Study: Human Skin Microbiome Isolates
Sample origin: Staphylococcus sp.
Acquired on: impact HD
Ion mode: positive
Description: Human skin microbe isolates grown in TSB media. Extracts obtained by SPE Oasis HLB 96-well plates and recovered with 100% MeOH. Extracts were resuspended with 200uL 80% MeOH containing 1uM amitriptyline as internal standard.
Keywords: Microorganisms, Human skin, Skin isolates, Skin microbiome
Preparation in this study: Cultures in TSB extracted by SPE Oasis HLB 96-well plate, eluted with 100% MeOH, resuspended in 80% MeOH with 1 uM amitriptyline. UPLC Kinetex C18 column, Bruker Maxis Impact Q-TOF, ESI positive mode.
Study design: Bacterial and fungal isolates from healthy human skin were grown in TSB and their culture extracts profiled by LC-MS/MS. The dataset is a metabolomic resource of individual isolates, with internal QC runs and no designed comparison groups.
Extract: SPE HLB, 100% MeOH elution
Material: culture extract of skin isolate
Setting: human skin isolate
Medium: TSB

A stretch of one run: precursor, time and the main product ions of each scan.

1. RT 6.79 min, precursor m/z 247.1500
Ion m/z      Int.
=========================
124.059      100
148.062      38
120.053      16
107.029      12
154.048      11
125.059      5
149.068      3
172.092      3
189.091      2

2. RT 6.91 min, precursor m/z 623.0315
Ion m/z      Int.
=========================
540.004      100
623.032      85
477.985      39
558.015      34
393.962      24
475.989      22
455.982      18
413.970      17
415.966      15
331.943      13

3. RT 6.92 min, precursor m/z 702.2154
Ion m/z      Int.
=========================
355.060      100
299.048      52
359.020      49
223.045      43
356.061      42
284.996      30
225.025      22
357.058      21
371.090      20
429.082      19

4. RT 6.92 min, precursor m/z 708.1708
Ion m/z      Int.
=========================
708.172      100
357.057      21
537.486      19
356.064      16
551.328      14
551.499      14
301.049      14
495.264      11
607.390      11
299.053      11

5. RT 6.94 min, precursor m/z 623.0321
Ion m/z      Int.
=========================
540.004      100
623.032      71
477.985      37
558.015      33
393.963      25
475.990      24
455.982      22
413.969      17
415.967      14
331.943      13

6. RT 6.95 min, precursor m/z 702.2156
Ion m/z      Int.
=========================
355.060      100
299.049      49
359.017      46
223.045      44
284.996      36
356.061      32
357.060      20
225.024      19
371.093      19
429.085      19

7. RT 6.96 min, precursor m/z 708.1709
Ion m/z      Int.
=========================
708.172      100
551.329      71
537.487      68
607.385      50
495.267      34
552.330      27
663.458      24
496.260      24
357.055      23
355.062      23

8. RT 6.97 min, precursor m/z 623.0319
Ion m/z      Int.
=========================
540.004      100
623.032      80
477.985      40
558.014      36
393.963      29
475.989      26
455.982      22
413.970      17
331.943      15
415.965      15

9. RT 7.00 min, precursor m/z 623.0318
Ion m/z      Int.
=========================
540.004      100
623.031      76
477.985      36
558.015      32
393.963      25
475.990      22
455.982      19
413.971      16
415.967      14
331.944      14

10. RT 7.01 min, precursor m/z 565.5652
Ion m/z      Int.
=========================
282.265      100
310.298      79
299.292      22
283.270      20
311.303      19
327.326      15
309.315      15
281.283      7
328.326      6
565.558      4

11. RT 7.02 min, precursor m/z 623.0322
Ion m/z      Int.
=========================
540.004      100
623.031      78
477.985      39
558.014      34
393.963      25
475.990      23
455.982      20
413.971      17
415.965      15
331.943      12

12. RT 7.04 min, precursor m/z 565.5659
Ion m/z      Int.
=========================
310.299      100
282.266      79
311.303      27
283.268      22
299.293      17
327.324      16
281.279      13
309.313      12
328.325      8
565.560      4

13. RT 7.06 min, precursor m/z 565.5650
Ion m/z      Int.
=========================
282.265      100
310.299      90
311.302      24
283.269      18
299.291      16
327.325      16
281.281      15
309.315      12
300.295      7
565.565      3

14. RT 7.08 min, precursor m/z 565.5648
Ion m/z      Int.
=========================
282.265      100
310.298      92
311.301      23
327.326      21
283.269      21
299.292      20
309.314      16
281.281      15
328.330      8
312.306      5

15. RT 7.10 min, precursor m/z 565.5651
Ion m/z      Int.
=========================
282.265      100
310.299      99
311.301      30
283.268      25
299.293      22
281.281      18
309.315      17
327.326      16
565.562      5
300.298      4

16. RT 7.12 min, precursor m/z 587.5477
Ion m/z      Int.
=========================
587.548      100
558.015      14
585.425      5
586.045      4
455.981      2
559.026      2

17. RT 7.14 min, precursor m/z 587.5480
Ion m/z      Int.
=========================
587.547      100
558.018      11
586.036      4
475.986      3
255.217      3
585.434      2
107.937      2
559.012      2
475.184      2
584.272      2

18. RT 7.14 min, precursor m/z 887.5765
Ion m/z      Int.
=========================
887.576      100
551.497      9
645.345      7
552.504      5
194.980      4
162.053      4
646.357      3
285.233      2
523.466      2
631.342      2

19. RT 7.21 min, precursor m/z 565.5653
Ion m/z      Int.
=========================
282.266      100
310.299      93
283.269      23
311.302      23
327.326      21
309.314      17
281.281      16
299.293      15
300.295      5
328.328      5

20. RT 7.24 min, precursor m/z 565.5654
Ion m/z      Int.
=========================
310.298      100
282.266      95
311.302      25
283.268      21
327.326      18
281.281      17
309.314      16
299.293      16
300.296      4
565.563      4

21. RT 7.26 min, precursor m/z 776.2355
Ion m/z      Int.
=========================
355.060      100
299.049      47
359.019      37
356.060      33
223.045      30
284.997      29
371.092      28
429.081      23
357.057      19
360.019      17

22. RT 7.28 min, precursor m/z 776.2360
Ion m/z      Int.
=========================
355.059      100
299.048      51
359.020      51
356.062      39
223.045      29
284.996      26
371.089      26
357.057      22
429.081      20
225.027      16

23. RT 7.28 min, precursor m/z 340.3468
Ion m/z      Int.
=========================
340.347      100
88.043       13
102.060      8
338.270      4
116.080      4
130.095      4
111.049      3
256.253      2
109.071      2
100.047      2

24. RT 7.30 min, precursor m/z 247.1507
Ion m/z      Int.
=========================
124.059      100
148.062      30
165.091      10
120.053      10
107.030      9
154.049      8
83.029       5
125.063      5
98.029       4
153.041      3

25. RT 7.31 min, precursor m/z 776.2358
Ion m/z      Int.
=========================
355.060      100
299.048      60
356.061      50
359.018      49
223.045      44
284.997      33
357.057      33
371.094      28
429.082      28
360.020      18

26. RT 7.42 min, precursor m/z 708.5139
Ion m/z      Int.
=========================
551.325      100
607.390      86
495.265      60
663.450      47
664.457      45
496.265      36
552.336      35
439.197      27
608.391      27
537.479      17

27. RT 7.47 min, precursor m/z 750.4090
Ion m/z      Int.
=========================
709.381      100
711.384      58
710.385      48
712.387      22
713.385      5
693.352      5

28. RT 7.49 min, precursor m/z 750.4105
Ion m/z      Int.
=========================
709.381      100
710.386      52
711.380      48
712.386      23
713.389      4
750.410      3
194.987      3
695.346      2

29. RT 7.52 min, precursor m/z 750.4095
Ion m/z      Int.
=========================
709.384      100
711.381      61
710.389      49
712.385      19
713.395      4
693.349      4

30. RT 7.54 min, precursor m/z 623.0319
Ion m/z      Int.
=========================
540.004      100
623.032      79
477.985      40
558.015      30
393.963      25
475.989      23
455.982      23
413.970      17
415.967      14
331.943      12

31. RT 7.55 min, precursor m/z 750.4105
Ion m/z      Int.
=========================
709.383      100
711.382      60
710.386      46
712.385      23
693.350      4
713.387      2
194.982      2

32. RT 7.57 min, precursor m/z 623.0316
Ion m/z      Int.
=========================
540.003      100
623.032      86
477.985      41
558.016      37
393.963      28
475.989      26
455.982      23
413.968      17
415.965      15
331.943      13

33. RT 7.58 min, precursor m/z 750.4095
Ion m/z      Int.
=========================
709.381      100
711.382      51
710.384      48
712.385      26
713.386      5
750.406      2

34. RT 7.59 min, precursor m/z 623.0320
Ion m/z      Int.
=========================
540.005      100
623.032      80
477.986      36
558.016      32
393.962      27
475.989      23
455.982      21
413.971      16
331.944      14
415.965      14

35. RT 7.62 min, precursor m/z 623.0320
Ion m/z      Int.
=========================
540.004      100
623.032      84
477.985      39
558.015      37
393.964      26
475.989      24
455.983      23
415.965      18
413.969      16
331.943      15

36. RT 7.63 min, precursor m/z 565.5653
Ion m/z      Int.
=========================
310.299      100
282.266      83
327.325      20
311.302      19
283.269      16
299.291      12
309.313      10
281.282      7
328.327      6
327.278      5

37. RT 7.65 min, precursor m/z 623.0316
Ion m/z      Int.
=========================
540.004      100
623.032      77
477.985      40
558.014      36
393.963      27
475.990      26
455.982      21
413.970      16
415.966      15
331.943      14

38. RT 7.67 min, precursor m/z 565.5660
Ion m/z      Int.
=========================
310.299      100
282.264      81
327.326      25
283.271      23
311.301      20
299.293      18
309.315      14
281.281      11
328.330      8
551.503      5

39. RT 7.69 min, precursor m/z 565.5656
Ion m/z      Int.
=========================
310.297      100
282.265      89
281.280      24
283.266      21
311.303      20
299.293      20
309.314      20
327.325      17
312.307      10
328.332      9

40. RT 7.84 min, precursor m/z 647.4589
Ion m/z      Int.
=========================
647.459      100
347.167      20
441.285      18
291.101      7
147.092      6
442.288      6
591.392      4
348.171      4
385.222      3
189.143      3

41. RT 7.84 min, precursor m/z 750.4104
Ion m/z      Int.
=========================
709.383      100
711.382      57
710.386      48
712.385      20
713.387      4
693.352      3

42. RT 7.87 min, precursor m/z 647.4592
Ion m/z      Int.
=========================
647.460      100
441.287      22
347.167      21
291.102      9
147.091      8
442.290      7
608.421      6
385.222      4
348.173      4
189.142      4

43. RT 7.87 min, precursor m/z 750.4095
Ion m/z      Int.
=========================
709.382      100
711.383      54
710.385      50
712.385      23
713.385      4
693.349      2

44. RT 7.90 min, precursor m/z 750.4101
Ion m/z      Int.
=========================
709.383      100
711.382      56
710.387      46
712.385      24
713.389      4
693.348      3

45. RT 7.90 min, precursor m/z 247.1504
Ion m/z      Int.
=========================
124.059      100
148.061      19
107.030      12
165.091      9
125.063      8
149.062      5
154.052      5
120.053      3
189.094      2

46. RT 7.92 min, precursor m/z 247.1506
Ion m/z      Int.
=========================
124.059      100
148.061      22
107.029      11
83.026       7
165.091      6
125.063      5
120.050      5
154.050      3
65.997       3

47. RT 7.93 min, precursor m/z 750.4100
Ion m/z      Int.
=========================
709.382      100
711.383      55
710.385      50
712.385      22
713.388      3
693.351      2

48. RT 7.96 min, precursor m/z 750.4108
Ion m/z      Int.
=========================
709.382      100
711.382      57
710.385      51
712.385      23
713.385      3
693.350      3
311.281      2
283.250      2

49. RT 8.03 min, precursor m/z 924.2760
Ion m/z      Int.
=========================
355.060      100
371.093      39
359.019      37
299.049      37
356.060      35
429.083      29
357.059      20
445.114      18
300.050      15
430.082      15

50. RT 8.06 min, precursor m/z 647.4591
Ion m/z      Int.
=========================
647.460      100
347.166      18
441.285      16
291.100      8
442.291      7
147.091      5
348.171      3
591.397      3
189.145      3
235.036      3

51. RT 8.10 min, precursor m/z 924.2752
Ion m/z      Int.
=========================
355.060      100
359.016      43
299.048      39
356.060      36
371.090      35
429.085      32
357.058      29
360.021      18
223.044      18
284.996      16

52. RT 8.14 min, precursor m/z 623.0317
Ion m/z      Int.
=========================
540.003      100
623.030      73
477.984      34
558.015      30
393.964      21
475.989      21
455.982      20
413.969      16
331.943      13
415.965      13

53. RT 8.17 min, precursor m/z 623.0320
Ion m/z      Int.
=========================
540.004      100
623.032      84
477.984      43
558.016      33
393.962      27
475.989      27
455.982      20
413.969      19
415.968      17
331.942      15

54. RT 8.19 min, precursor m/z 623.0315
Ion m/z      Int.
=========================
540.004      100
623.031      85
477.984      38
558.013      35
393.963      27
475.990      24
455.981      20
413.968      15
415.966      13
331.942      12

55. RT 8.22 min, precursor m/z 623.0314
Ion m/z      Int.
=========================
540.004      100
623.031      88
477.984      37
558.013      32
475.990      27
393.964      25
455.981      25
413.971      17
415.966      16
331.945      14

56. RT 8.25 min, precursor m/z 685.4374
Ion m/z      Int.
=========================
685.437      100
683.431      1

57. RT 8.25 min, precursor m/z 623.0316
Ion m/z      Int.
=========================
540.004      100
623.031      79
477.985      37
558.015      35
393.963      22
475.989      21
455.981      20
413.968      13
331.942      12
415.965      12

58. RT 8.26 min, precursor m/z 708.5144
Ion m/z      Int.
=========================
495.262      100
551.327      99
607.391      86
663.454      51
608.391      38
552.329      38
664.460      33
496.264      32
439.198      16
609.396      9

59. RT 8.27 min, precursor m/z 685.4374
Ion m/z      Int.
=========================
685.437      100

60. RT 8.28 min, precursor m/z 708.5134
Ion m/z      Int.
=========================
551.327      100
495.262      99
607.390      80
663.455      48
608.394      35
664.459      29
552.329      28
496.265      23
439.196      21
609.394      8

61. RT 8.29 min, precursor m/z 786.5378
Ion m/z      Int.
=========================
124.059      100
607.392      51
551.326      46
495.264      40
663.452      30
608.395      26
122.068      19
552.330      19
105.039      16
664.455      15

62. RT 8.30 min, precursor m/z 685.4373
Ion m/z      Int.
=========================
685.437      100

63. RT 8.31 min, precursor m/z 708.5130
Ion m/z      Int.
=========================
551.326      100
495.262      86
607.391      67
663.455      50
552.331      36
608.393      32
496.268      29
664.460      26
439.199      18
609.393      8

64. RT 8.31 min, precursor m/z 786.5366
Ion m/z      Int.
=========================
124.059      100
607.391      47
551.327      46
495.262      38
663.452      29
608.395      21
664.458      19
552.330      18
122.068      18
496.268      15

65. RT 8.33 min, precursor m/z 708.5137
Ion m/z      Int.
=========================
551.327      100
495.263      91
607.391      76
663.454      53
552.330      33
608.391      32
664.458      29
496.266      23
439.199      20
553.334      8

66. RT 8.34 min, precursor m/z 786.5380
Ion m/z      Int.
=========================
124.059      100
551.326      54
607.391      44
495.262      42
663.454      37
552.329      23
608.396      19
122.068      15
105.039      15
664.458      15

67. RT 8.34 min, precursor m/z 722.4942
Ion m/z      Int.
=========================
685.437      100
686.442      33
551.327      12
495.262      11
607.389      10
663.455      6
552.331      5
608.394      4
496.264      4
664.457      2

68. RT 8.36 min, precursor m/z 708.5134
Ion m/z      Int.
=========================
551.327      100
495.262      93
607.389      86
663.455      56
608.393      37
552.331      34
496.267      32
664.458      29
439.198      20
553.336      8

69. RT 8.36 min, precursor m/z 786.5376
Ion m/z      Int.
=========================
124.059      100
551.328      49
495.262      37
607.391      35
608.395      23
663.455      23
552.331      20
122.068      15
496.265      14
105.040      13

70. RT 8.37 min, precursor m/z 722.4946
Ion m/z      Int.
=========================
685.437      100
686.441      36
551.326      13
495.262      12
607.391      10
663.455      5
552.328      4
496.266      4
608.395      4
687.442      3

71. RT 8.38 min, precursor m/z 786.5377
Ion m/z      Int.
=========================
124.059      100
551.326      51
607.391      44
495.262      41
663.455      28
552.329      23
608.395      20
496.267      16
664.458      12
122.067      12

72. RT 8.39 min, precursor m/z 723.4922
Ion m/z      Int.
=========================
685.437      100
686.440      34
551.326      12
495.262      12
607.392      10
687.443      6
663.454      5
608.393      4
552.329      4
496.264      3

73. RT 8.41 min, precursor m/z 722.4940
Ion m/z      Int.
=========================
685.437      100
686.441      35
495.262      17
551.327      15
607.391      13
663.455      6
552.329      6
496.267      6
608.393      5
664.456      4

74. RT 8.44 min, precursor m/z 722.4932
Ion m/z      Int.
=========================
685.437      100
686.441      33
495.262      14
551.326      12
607.390      10
663.454      6
608.394      5
552.330      4
496.266      4
439.196      3

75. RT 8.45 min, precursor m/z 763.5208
Ion m/z      Int.
=========================
101.040      100
495.263      32
551.328      24
663.451      16
102.096      15
607.389      13
608.390      12
552.325      8
439.202      7
496.264      6

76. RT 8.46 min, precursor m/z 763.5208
Ion m/z      Int.
=========================
101.040      100
607.392      22
495.256      21
551.321      19
663.453      17
102.098      12
552.329      11
496.271      10
608.397      10
439.204      8

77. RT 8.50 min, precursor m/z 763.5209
Ion m/z      Int.
=========================
101.039      100
495.266      21
102.096      16
551.327      13
607.388      11
663.451      11
608.389      8
664.460      7
194.978      5
496.265      5

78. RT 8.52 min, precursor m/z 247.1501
Ion m/z      Int.
=========================
124.059      100
148.062      24
107.030      11
165.089      5
149.065      4
125.060      4
189.091      4
120.050      3
83.026       3

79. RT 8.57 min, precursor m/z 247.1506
Ion m/z      Int.
=========================
124.059      100
148.061      18
165.091      11
107.031      6
83.026       5
125.062      3
154.052      3
120.052      2
149.067      2

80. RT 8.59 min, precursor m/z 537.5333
Ion m/z      Int.
=========================
282.265      100
283.270      27
299.292      23
281.280      18
300.296      3
284.277      3
256.248      3

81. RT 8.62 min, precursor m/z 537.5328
Ion m/z      Int.
=========================
282.266      100
283.269      18
281.282      15
299.292      14
300.294      4
284.276      2

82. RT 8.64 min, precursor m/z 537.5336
Ion m/z      Int.
=========================
282.266      100
283.268      23
281.281      17
299.292      15
300.294      4
284.275      2

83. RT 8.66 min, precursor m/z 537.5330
Ion m/z      Int.
=========================
282.266      100
283.269      21
281.280      15
299.293      14
300.297      3
284.273      3

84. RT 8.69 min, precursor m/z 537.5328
Ion m/z      Int.
=========================
282.265      100
283.268      19
281.281      16
299.293      11
300.296      4

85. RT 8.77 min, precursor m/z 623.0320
Ion m/z      Int.
=========================
540.003      100
623.031      100
477.985      42
558.012      33
393.965      18
455.980      16
475.990      16
415.967      16
457.977      11
289.929      10

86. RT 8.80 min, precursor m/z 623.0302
Ion m/z      Int.
=========================
540.004      100
623.030      85
477.986      43
475.987      37
558.017      26
393.963      21
455.980      20
415.968      17
413.973      15
331.941      13

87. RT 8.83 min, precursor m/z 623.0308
Ion m/z      Int.
=========================
540.003      100
623.032      89
558.013      38
477.983      35
393.963      24
455.983      19
475.991      16
415.969      14
331.942      13
413.971      13

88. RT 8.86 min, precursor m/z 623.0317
Ion m/z      Int.
=========================
540.004      100
623.032      90
477.985      47
558.016      40
393.962      39
455.980      32
475.990      29
413.975      19
331.945      17
415.970      17

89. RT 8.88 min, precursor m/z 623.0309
Ion m/z      Int.
=========================
540.003      100
623.031      98
477.985      44
558.015      33
475.990      27
393.962      25
455.982      19
331.942      17
351.949      15
413.969      14

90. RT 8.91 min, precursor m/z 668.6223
Ion m/z      Int.
=========================
283.250      100
311.283      81
668.620      30
284.254      19
312.285      17
226.932      12
158.938      6
90.944       5
285.255      4
162.975      4

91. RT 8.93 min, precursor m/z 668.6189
Ion m/z      Int.
=========================
311.283      100
283.249      77
284.255      20
312.287      18
668.614      15
226.935      8
309.263      6
207.937      4

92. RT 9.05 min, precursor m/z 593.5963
Ion m/z      Int.
=========================
310.300      100
311.302      32
309.317      24
327.327      23
328.335      8
184.870      6
90.945       5

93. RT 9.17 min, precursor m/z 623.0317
Ion m/z      Int.
=========================
540.003      100
623.030      83
477.984      45
558.015      36
393.963      27
475.988      26
455.982      16
413.968      15
415.967      14
351.949      13

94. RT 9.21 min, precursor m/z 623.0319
Ion m/z      Int.
=========================
540.003      100
623.031      95
477.984      40
558.014      34
393.963      23
475.990      21
455.980      21
413.970      16
415.966      13
331.944      13

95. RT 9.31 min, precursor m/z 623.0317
Ion m/z      Int.
=========================
540.004      100
623.032      86
477.985      42
558.016      36
393.964      28
475.990      26
455.983      21
415.966      16
413.969      16
331.943      14

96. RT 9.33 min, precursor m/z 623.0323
Ion m/z      Int.
=========================
540.004      100
623.032      79
477.986      42
558.015      34
393.964      24
475.989      23
455.982      22
413.970      16
331.943      14
415.966      13

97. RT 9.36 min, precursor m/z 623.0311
Ion m/z      Int.
=========================
540.004      100
623.031      79
477.984      39
558.015      35
393.964      26
475.991      23
455.981      21
413.970      16
415.966      14
331.943      13

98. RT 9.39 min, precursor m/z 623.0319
Ion m/z      Int.
=========================
540.004      100
623.032      77
477.985      39
558.015      26
475.989      23
393.963      22
455.983      21
413.969      15
415.965      13
331.943      12

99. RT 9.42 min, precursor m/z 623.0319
Ion m/z      Int.
=========================
540.004      100
623.031      76
477.984      40
558.014      34
393.963      26
475.988      22
455.982      20
413.970      15
331.943      14
415.966      13

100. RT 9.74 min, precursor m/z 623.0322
Ion m/z      Int.
=========================
540.004      100
623.031      81
477.985      40
558.014      35
393.963      26
475.990      24
455.982      20
413.970      16
415.966      15
331.942      14
